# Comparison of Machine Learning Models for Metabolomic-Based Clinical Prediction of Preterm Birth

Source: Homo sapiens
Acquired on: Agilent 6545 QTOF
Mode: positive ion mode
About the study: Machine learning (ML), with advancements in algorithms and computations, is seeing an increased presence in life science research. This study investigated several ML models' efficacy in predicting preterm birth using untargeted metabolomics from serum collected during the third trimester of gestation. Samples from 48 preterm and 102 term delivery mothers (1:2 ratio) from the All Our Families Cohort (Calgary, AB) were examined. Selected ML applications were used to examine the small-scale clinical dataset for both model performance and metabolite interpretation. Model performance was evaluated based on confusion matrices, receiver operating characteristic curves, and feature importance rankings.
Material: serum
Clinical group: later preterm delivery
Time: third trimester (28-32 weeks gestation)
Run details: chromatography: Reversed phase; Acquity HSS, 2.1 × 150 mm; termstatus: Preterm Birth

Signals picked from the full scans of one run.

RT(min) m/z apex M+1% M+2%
5.91 123.080 1.6e3 - -
5.91 105.051 6.8e2 - -
5.91 290.045 6.6e2 - -
5.91 179.083 6.4e2 - -
5.91 181.122 5.9e2 - -
5.91 259.151 5.4e2 - -
5.91 125.096 5.4e2 - -
5.92 263.088 6.7e2 - -
5.93 156.138 1.3e3 - -
5.93 355.126 1.7e3 - -
5.94 229.141 1.5e3 - -
5.94 273.167 1.5e3 - -
5.94 161.096 6.0e2 - -
5.95 207.099 4.1e3 - -
5.95 551.302 5.6e2 - -
5.95 625.375 1.8e3 - -
5.95 374.214 1.3e3 - -
5.96 233.078 3.0e3 12 -
5.96 279.156 2.1e3 - -
5.97 223.130 2.7e3 - -
5.97 152.016 1.1e3 - -
5.98 195.099 8.6e2 - -
5.98 287.182 1.6e3 - -
6.00 333.143 2.5e3 21 -
6.00 209.078 1.1e3 - -
6.00 144.138 1.4e3 - -
6.01 669.401 9.0e2 - -
6.01 346.195 7.8e2 - -
6.03 224.127 7.6e2 - -
6.04 295.151 2.0e3 17 -
6.04 149.023 1.6e3 - -
6.04 280.019 1.4e3 - -
6.04 239.029 5.7e2 - -
6.05 389.213 7.0e2 - -
6.05 257.136 5.8e2 - -
6.06 203.104 3.4e3 11 -
6.06 181.122 6.6e2 - -
6.07 368.141 1.0e3 - -
6.07 295.189 5.7e2 - -
6.08 309.130 2.4e3 15 -
